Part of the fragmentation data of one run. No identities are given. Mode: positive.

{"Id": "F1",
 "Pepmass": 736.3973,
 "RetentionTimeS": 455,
 "masses": [265.105, 309.140, 309.282, 435.304, 527.389, 615.444, 616.446, 617.450, 655.506, 736.397],
 "heights": [66, 66, 66, 75, 69, 716, 262, 68, 93, 999]}

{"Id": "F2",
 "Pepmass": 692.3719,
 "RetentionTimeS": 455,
 "masses": [195.063, 239.089, 243.117, 283.115, 287.147, 571.417, 572.424, 591.429, 689.992, 692.371],
 "heights": [100, 123, 205, 114, 202, 841, 190, 103, 144, 999]}

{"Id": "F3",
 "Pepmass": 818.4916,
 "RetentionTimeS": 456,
 "masses": [411.354, 429.374, 703.494, 717.554, 718.567, 720.976, 721.507, 722.507, 723.510, 815.532],
 "heights": [40, 35, 75, 65, 39, 63, 999, 628, 84, 48]}

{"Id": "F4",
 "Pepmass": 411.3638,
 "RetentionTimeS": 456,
 "masses": [91.054, 105.070, 143.064, 146.076, 147.070, 271.242, 312.239, 393.349, 408.346, 411.361],
 "heights": [60, 76, 62, 49, 58, 53, 56, 69, 53, 999]}

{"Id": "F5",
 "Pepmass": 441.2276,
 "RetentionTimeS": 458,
 "masses": [142.940, 147.116, 151.096, 188.129, 206.139, 401.301, 408.347, 424.366, 439.320, 441.226],
 "heights": [18, 18, 51, 130, 27, 29, 18, 25, 58, 999]}

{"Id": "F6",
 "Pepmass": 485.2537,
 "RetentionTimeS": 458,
 "masses": [142.941, 213.113, 231.123, 313.272, 405.354, 441.223, 469.355, 482.361, 483.310, 485.252],
 "heights": [37, 66, 29, 53, 30, 106, 48, 48, 36, 999]}

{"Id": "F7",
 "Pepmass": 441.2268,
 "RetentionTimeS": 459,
 "masses": [107.085, 188.128, 219.171, 341.288, 415.205, 423.366, 424.367, 439.269, 439.315, 441.226],
 "heights": [51, 71, 45, 40, 40, 38, 43, 40, 124, 999]}

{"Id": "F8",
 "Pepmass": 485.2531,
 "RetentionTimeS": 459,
 "masses": [105.068, 149.133, 189.112, 213.114, 215.125, 453.339, 482.367, 483.305, 483.366, 485.252],
 "heights": [109, 93, 132, 117, 155, 101, 264, 109, 171, 999]}

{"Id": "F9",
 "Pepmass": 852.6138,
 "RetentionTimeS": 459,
 "masses": [173.154, 291.244, 441.223, 497.350, 621.414, 848.657, 849.666, 850.044, 850.662, 852.611],
 "heights": [41, 27, 57, 34, 28, 116, 71, 41, 25, 999]}

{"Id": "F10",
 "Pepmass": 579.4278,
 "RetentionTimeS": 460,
 "masses": [133.087, 262.250, 309.299, 519.309, 562.518, 570.912, 571.420, 572.401, 577.309, 579.426],
 "heights": [100, 93, 105, 95, 188, 188, 88, 88, 95, 999]}

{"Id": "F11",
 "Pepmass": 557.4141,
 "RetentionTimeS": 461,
 "masses": [223.063, 225.045, 227.163, 299.063, 371.101, 372.103, 373.098, 548.901, 549.399, 557.414],
 "heights": [280, 171, 146, 208, 378, 124, 245, 361, 173, 999]}

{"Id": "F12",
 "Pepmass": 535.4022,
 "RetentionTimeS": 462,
 "masses": [102.071, 133.086, 341.786, 471.188, 526.885, 527.390, 527.890, 529.364, 533.346, 535.399],
 "heights": [61, 65, 59, 119, 675, 207, 172, 156, 80, 999]}

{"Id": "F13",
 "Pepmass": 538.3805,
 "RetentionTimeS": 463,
 "masses": [133.088, 357.342, 526.885, 527.382, 529.368, 529.868, 535.400, 535.906, 536.404, 538.382],
 "heights": [200, 156, 419, 419, 541, 351, 945, 643, 341, 999]}

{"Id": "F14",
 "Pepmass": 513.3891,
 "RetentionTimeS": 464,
 "masses": [133.086, 384.232, 504.874, 505.374, 505.881, 506.378, 507.354, 507.848, 508.352, 511.337],
 "heights": [213, 124, 999, 602, 156, 173, 156, 153, 144, 465]}

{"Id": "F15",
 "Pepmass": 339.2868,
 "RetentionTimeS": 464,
 "masses": [114.974, 121.106, 149.020, 161.016, 186.999, 189.008, 203.015, 247.246, 337.104, 339.287],
 "heights": [44, 45, 36, 36, 34, 58, 34, 53, 274, 999]}

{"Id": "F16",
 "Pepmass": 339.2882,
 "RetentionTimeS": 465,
 "masses": [131.000, 139.153, 163.074, 164.999, 188.998, 276.192, 285.303, 321.206, 337.105, 339.286],
 "heights": [27, 30, 32, 25, 32, 31, 26, 35, 288, 999]}

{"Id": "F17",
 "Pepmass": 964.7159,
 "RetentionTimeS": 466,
 "masses": [95.053, 133.086, 197.113, 491.344, 523.361, 603.502, 947.678, 961.530, 961.605, 964.708],
 "heights": [66, 94, 63, 63, 66, 61, 81, 61, 76, 999]}

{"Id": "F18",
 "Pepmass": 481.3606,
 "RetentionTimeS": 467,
 "masses": [133.089, 227.127, 259.239, 338.708, 439.131, 479.219, 479.278, 479.344, 479.411, 481.359],
 "heights": [175, 119, 82, 82, 89, 85, 137, 416, 97, 999]}

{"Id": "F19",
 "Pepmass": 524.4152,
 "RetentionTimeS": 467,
 "masses": [135.084, 137.129, 177.109, 209.153, 226.211, 257.249, 479.393, 521.344, 522.349, 524.415],
 "heights": [295, 287, 321, 295, 278, 313, 703, 547, 313, 999]}

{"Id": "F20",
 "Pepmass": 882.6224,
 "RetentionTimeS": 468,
 "masses": [233.080, 321.212, 339.220, 377.197, 411.353, 455.317, 803.563, 878.671, 879.666, 882.619],
 "heights": [69, 136, 95, 72, 98, 69, 81, 344, 156, 999]}

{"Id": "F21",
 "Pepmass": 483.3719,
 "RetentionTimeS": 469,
 "masses": [125.134, 171.099, 195.131, 222.234, 227.129, 239.237, 436.380, 437.381, 481.364, 483.371],
 "heights": [64, 53, 58, 42, 91, 67, 61, 50, 579, 999]}

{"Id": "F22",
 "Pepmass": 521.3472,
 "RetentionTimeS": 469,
 "masses": [175.143, 227.126, 228.135, 245.140, 246.142, 313.273, 483.368, 484.368, 489.363, 521.343],
 "heights": [201, 788, 233, 687, 196, 444, 999, 856, 169, 888]}

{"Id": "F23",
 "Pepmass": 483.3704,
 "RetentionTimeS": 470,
 "masses": [195.121, 227.128, 239.155, 383.314, 384.315, 435.368, 436.379, 480.382, 481.363, 483.369],
 "heights": [74, 71, 71, 129, 66, 81, 77, 81, 790, 999]}

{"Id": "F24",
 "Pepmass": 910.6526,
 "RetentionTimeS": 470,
 "masses": [378.361, 383.313, 463.264, 465.331, 485.250, 890.671, 906.701, 907.706, 908.712, 910.652],
 "heights": [38, 28, 43, 30, 133, 29, 108, 104, 40, 999]}

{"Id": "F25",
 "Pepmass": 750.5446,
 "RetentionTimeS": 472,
 "masses": [115.111, 133.089, 159.134, 173.153, 227.196, 231.193, 743.553, 746.588, 747.591, 750.541],
 "heights": [52, 55, 38, 76, 40, 51, 78, 112, 147, 999]}

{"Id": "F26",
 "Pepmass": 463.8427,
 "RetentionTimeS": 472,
 "masses": [115.112, 117.092, 173.154, 214.155, 243.176, 383.313, 384.314, 455.327, 455.829, 463.841],
 "heights": [294, 155, 396, 219, 170, 999, 288, 460, 223, 351]}

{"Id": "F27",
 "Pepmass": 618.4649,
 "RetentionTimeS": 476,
 "masses": [119.089, 139.073, 141.112, 225.927, 598.490, 614.508, 615.298, 615.454, 615.515, 618.464],
 "heights": [33, 27, 27, 27, 50, 46, 28, 75, 49, 999]}

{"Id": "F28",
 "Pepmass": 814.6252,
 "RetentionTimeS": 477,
 "masses": [175.130, 247.237, 265.182, 308.952, 311.326, 365.793, 396.296, 797.594, 804.990, 814.624],
 "heights": [67, 67, 67, 82, 73, 79, 76, 222, 70, 999]}

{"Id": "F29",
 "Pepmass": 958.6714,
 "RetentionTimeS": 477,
 "masses": [99.044, 171.139, 227.201, 311.294, 312.299, 313.296, 529.278, 941.635, 956.648, 958.666],
 "heights": [60, 80, 112, 907, 226, 62, 71, 92, 161, 999]}

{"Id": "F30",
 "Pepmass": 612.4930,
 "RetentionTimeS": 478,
 "masses": [133.086, 177.113, 221.136, 283.266, 313.305, 357.331, 371.232, 595.479, 596.480, 597.486],
 "heights": [97, 111, 72, 85, 113, 102, 88, 999, 348, 78]}

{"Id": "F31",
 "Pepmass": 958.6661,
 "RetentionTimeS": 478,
 "masses": [133.084, 171.137, 227.209, 311.296, 312.299, 313.304, 529.282, 573.300, 956.651, 958.664],
 "heights": [147, 151, 159, 999, 287, 199, 123, 119, 191, 660]}

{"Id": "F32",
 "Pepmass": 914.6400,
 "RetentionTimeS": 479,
 "masses": [171.139, 227.200, 311.295, 312.297, 529.279, 530.279, 547.267, 855.849, 912.622, 914.643],
 "heights": [75, 75, 999, 104, 88, 83, 70, 70, 230, 735]}

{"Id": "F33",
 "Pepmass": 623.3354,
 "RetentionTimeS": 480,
 "masses": [105.070, 118.080, 161.097, 162.100, 177.114, 200.127, 229.148, 235.161, 581.469, 623.334],
 "heights": [49, 48, 117, 141, 55, 46, 48, 48, 53, 999]}

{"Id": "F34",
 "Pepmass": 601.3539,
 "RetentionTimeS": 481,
 "masses": [118.075, 135.044, 136.049, 161.096, 163.066, 269.117, 270.121, 291.712, 295.171, 296.174],
 "heights": [93, 999, 240, 574, 69, 190, 91, 69, 235, 112]}

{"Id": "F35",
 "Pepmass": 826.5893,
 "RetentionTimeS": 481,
 "masses": [129.054, 133.088, 142.938, 219.142, 311.295, 312.298, 783.051, 809.558, 810.576, 826.589],
 "heights": [87, 101, 84, 74, 999, 154, 77, 148, 114, 620]}

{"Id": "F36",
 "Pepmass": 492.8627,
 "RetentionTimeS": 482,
 "masses": [115.112, 173.152, 481.875, 482.369, 484.351, 484.845, 485.355, 490.385, 490.890, 492.863],
 "heights": [293, 937, 476, 324, 609, 433, 289, 347, 238, 999]}

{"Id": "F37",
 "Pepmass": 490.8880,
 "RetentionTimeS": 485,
 "masses": [115.113, 117.092, 173.154, 214.155, 272.198, 481.872, 482.374, 484.348, 484.850, 490.887],
 "heights": [326, 214, 554, 206, 243, 972, 689, 999, 346, 218]}

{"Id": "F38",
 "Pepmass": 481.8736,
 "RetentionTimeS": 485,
 "masses": [115.112, 117.090, 173.154, 174.157, 214.156, 231.196, 233.174, 269.718, 289.236, 481.871],
 "heights": [409, 251, 999, 230, 313, 620, 326, 270, 264, 582]}

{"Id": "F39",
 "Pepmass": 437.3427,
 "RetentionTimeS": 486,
 "masses": [95.086, 111.077, 133.104, 135.118, 185.130, 195.126, 213.129, 215.142, 435.213, 437.340],
 "heights": [81, 86, 107, 75, 86, 101, 104, 81, 110, 999]}

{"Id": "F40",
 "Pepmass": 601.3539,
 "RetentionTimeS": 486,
 "masses": [107.049, 125.060, 135.044, 136.048, 161.060, 269.119, 270.119, 365.128, 599.414, 599.453],
 "heights": [50, 50, 999, 134, 56, 134, 53, 53, 42, 44]}

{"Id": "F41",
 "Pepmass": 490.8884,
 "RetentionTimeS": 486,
 "masses": [173.153, 214.156, 231.196, 481.872, 482.373, 482.874, 484.351, 484.850, 485.353, 490.884],
 "heights": [539, 220, 258, 999, 646, 246, 662, 362, 235, 253]}

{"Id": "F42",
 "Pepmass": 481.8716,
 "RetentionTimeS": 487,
 "masses": [115.110, 117.091, 173.154, 231.195, 233.171, 270.219, 289.238, 291.216, 479.351, 481.868],
 "heights": [816, 802, 999, 767, 415, 338, 570, 366, 464, 647]}

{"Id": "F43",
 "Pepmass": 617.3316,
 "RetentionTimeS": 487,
 "masses": [107.008, 141.111, 142.939, 227.203, 239.084, 287.141, 497.375, 537.369, 615.403, 617.330],
 "heights": [56, 49, 113, 70, 58, 49, 92, 56, 52, 999]}

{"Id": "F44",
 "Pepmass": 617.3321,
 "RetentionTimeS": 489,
 "masses": [239.086, 255.231, 278.215, 335.179, 497.381, 498.383, 537.379, 537.427, 538.467, 617.331],
 "heights": [43, 50, 54, 50, 97, 44, 51, 55, 40, 999]}

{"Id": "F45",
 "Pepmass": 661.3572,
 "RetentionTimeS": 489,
 "masses": [239.090, 251.053, 506.284, 507.391, 541.408, 542.412, 557.398, 581.407, 616.445, 661.357],
 "heights": [48, 46, 58, 51, 184, 105, 63, 55, 55, 999]}

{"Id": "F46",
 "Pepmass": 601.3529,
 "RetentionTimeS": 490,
 "masses": [135.044, 161.097, 189.057, 215.106, 216.110, 256.108, 295.099, 471.217, 472.222, 552.885],
 "heights": [605, 211, 273, 297, 180, 321, 532, 999, 553, 176]}

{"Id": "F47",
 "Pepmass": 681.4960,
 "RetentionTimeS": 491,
 "masses": [133.087, 337.102, 365.137, 377.215, 598.483, 603.447, 604.445, 678.330, 679.464, 681.492],
 "heights": [291, 260, 321, 272, 466, 902, 381, 315, 254, 999]}

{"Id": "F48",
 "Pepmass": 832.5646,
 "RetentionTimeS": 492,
 "masses": [133.083, 227.200, 228.204, 255.239, 283.267, 481.254, 661.346, 735.524, 737.533, 832.560],
 "heights": [76, 999, 178, 104, 81, 69, 69, 217, 69, 500]}

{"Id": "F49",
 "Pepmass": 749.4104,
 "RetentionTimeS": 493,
 "masses": [173.155, 233.175, 269.720, 629.459, 630.467, 647.472, 648.470, 649.478, 650.490, 749.410],
 "heights": [108, 52, 84, 335, 134, 56, 90, 137, 69, 999]}

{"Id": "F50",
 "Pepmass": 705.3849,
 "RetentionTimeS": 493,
 "masses": [142.940, 239.088, 283.109, 309.131, 585.435, 586.436, 601.424, 604.453, 605.456, 705.383],
 "heights": [19, 22, 27, 17, 178, 77, 14, 14, 14, 999]}

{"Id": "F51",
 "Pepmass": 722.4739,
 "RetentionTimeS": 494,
 "masses": [227.200, 625.482, 627.512, 642.516, 643.449, 643.520, 644.523, 645.523, 647.470, 720.467],
 "heights": [106, 111, 75, 999, 88, 297, 120, 72, 238, 77]}

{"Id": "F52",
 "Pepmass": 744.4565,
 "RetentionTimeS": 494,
 "masses": [117.094, 227.201, 629.460, 643.513, 647.471, 648.474, 649.474, 650.478, 663.442, 735.998],
 "heights": [40, 60, 84, 25, 999, 396, 103, 25, 52, 26]}

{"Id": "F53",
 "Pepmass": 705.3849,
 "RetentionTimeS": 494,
 "masses": [239.086, 265.103, 283.112, 585.434, 586.440, 587.447, 605.446, 625.492, 626.490, 705.382],
 "heights": [29, 37, 15, 168, 54, 17, 26, 24, 16, 999]}

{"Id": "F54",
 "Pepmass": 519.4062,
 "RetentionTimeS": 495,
 "masses": [117.092, 173.154, 233.174, 311.293, 510.892, 511.392, 511.894, 513.368, 513.870, 519.402],
 "heights": [103, 203, 141, 113, 999, 298, 211, 309, 113, 422]}

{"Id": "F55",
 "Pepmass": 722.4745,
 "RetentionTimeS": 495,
 "masses": [175.133, 215.142, 227.199, 255.234, 299.288, 627.492, 642.513, 643.519, 644.520, 647.461],
 "heights": [143, 140, 190, 111, 140, 104, 999, 376, 143, 247]}

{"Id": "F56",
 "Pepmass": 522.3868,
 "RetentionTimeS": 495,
 "masses": [115.112, 173.155, 510.892, 511.394, 511.893, 513.370, 513.873, 519.405, 519.908, 522.385],
 "heights": [432, 621, 999, 864, 592, 897, 584, 523, 554, 940]}

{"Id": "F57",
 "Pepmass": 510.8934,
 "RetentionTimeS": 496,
 "masses": [115.110, 117.091, 173.154, 214.155, 231.194, 233.174, 243.181, 269.722, 508.399, 510.888],
 "heights": [269, 265, 565, 222, 298, 182, 214, 238, 283, 999]}

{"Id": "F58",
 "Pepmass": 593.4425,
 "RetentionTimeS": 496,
 "masses": [102.068, 133.086, 227.208, 306.166, 333.186, 375.189, 585.429, 591.429, 591.885, 593.440],
 "heights": [96, 183, 120, 86, 100, 110, 120, 86, 113, 999]}

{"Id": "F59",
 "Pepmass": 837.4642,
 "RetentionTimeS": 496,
 "masses": [239.085, 345.060, 717.510, 718.513, 735.513, 736.521, 737.534, 749.396, 750.424, 837.460],
 "heights": [50, 42, 168, 144, 41, 164, 56, 41, 41, 999]}

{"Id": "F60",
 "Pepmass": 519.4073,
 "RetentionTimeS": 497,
 "masses": [115.112, 173.154, 214.154, 231.196, 510.892, 511.394, 511.895, 513.369, 513.871, 519.406],
 "heights": [219, 444, 166, 185, 999, 661, 299, 532, 319, 822]}

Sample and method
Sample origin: Homo sapiens
MS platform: maXis
Material: skin swab
Dataset: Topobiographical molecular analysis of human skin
